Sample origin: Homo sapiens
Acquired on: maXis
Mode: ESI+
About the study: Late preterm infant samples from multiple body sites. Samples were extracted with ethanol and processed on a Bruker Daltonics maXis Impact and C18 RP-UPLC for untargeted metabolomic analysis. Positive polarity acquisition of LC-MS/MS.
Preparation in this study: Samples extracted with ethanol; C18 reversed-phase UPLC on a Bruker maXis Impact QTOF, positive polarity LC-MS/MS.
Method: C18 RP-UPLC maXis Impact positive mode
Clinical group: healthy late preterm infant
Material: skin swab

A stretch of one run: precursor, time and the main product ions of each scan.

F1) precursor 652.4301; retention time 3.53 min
89.0615 2
133.0905 7
177.1171 3
263.0896 4
307.1594 3
337.1157 100
338.1176 18
339.1204 3
465.1925 12
466.2000 3
467.1953 2
469.2267 12

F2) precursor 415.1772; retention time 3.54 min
171.0389 3
173.0646 3
189.0489 4
205.0908 3
209.0551 5
217.0895 3
227.0662 26
245.0775 95
246.0816 9
263.0881 100
264.0916 8
265.0905 3
281.0992 6
415.1746 7

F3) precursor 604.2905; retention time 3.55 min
227.0664 6
245.0774 23
246.0807 2
263.0886 60
264.0919 6
281.1007 4
415.1766 100
416.1793 18
417.1808 4
433.1873 6

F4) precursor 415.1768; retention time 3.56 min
173.0643 3
189.0458 3
205.0900 4
209.0568 5
217.0907 6
227.0662 32
228.0723 3
245.0773 96
246.0800 9
247.0782 4
263.0884 100
264.0944 9
281.0986 6
415.1759 5

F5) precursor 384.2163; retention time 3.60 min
89.0615 10
133.0895 15
177.1148 6
196.0919 6
211.0990 5
233.0726 7
245.0779 9
251.0881 11
263.0899 9
277.1074 5
381.2116 10
381.7081 21
382.2114 11
384.2155 100

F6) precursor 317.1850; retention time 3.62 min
105.0361 36
105.0732 3
106.0399 3
107.0518 95
108.0548 8
133.0680 28
134.0714 3
145.0685 8
147.0849 12
149.0641 100
150.0670 13
159.0838 3
161.0992 3
187.1177 8

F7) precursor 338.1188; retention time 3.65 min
105.0360 32
170.0603 33
321.2299 48
336.2270 24
338.1187 100

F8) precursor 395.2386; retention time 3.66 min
80.0540 18
87.0464 13
89.0613 67
102.0682 23
124.0842 16
133.0885 100
177.1179 57
215.0449 10
221.1455 17
277.1190 9
375.2066 12

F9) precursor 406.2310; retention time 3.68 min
89.0611 14
133.0918 13
149.0639 20
207.0614 16
215.0357 7
225.0715 9
233.0831 12
240.1218 7
251.0849 8
267.0635 7
403.2226 23
403.7244 32
404.2224 8
406.2327 100

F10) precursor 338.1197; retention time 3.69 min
105.0364 100
106.0400 22
149.0646 20
163.0332 26
179.0078 26
181.0445 18
197.0190 52
215.0304 85
216.0335 20
230.0779 65
231.0810 23
267.0637 42
285.0744 62
286.0775 30

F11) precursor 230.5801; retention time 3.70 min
77.0407 5
95.0519 9
105.0369 77
106.0402 7
149.0646 39
150.0688 7
160.9960 15
163.0342 6
179.0079 33
180.0125 4
197.0193 62
198.0234 5
215.0306 100
216.0332 7

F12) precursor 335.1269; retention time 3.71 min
105.0366 67
145.0222 7
149.0650 16
160.9968 8
163.0338 18
179.0085 18
181.0449 13
197.0195 34
207.0617 13
215.0307 54
225.0726 9
230.0784 100
267.0641 30
285.0746 48
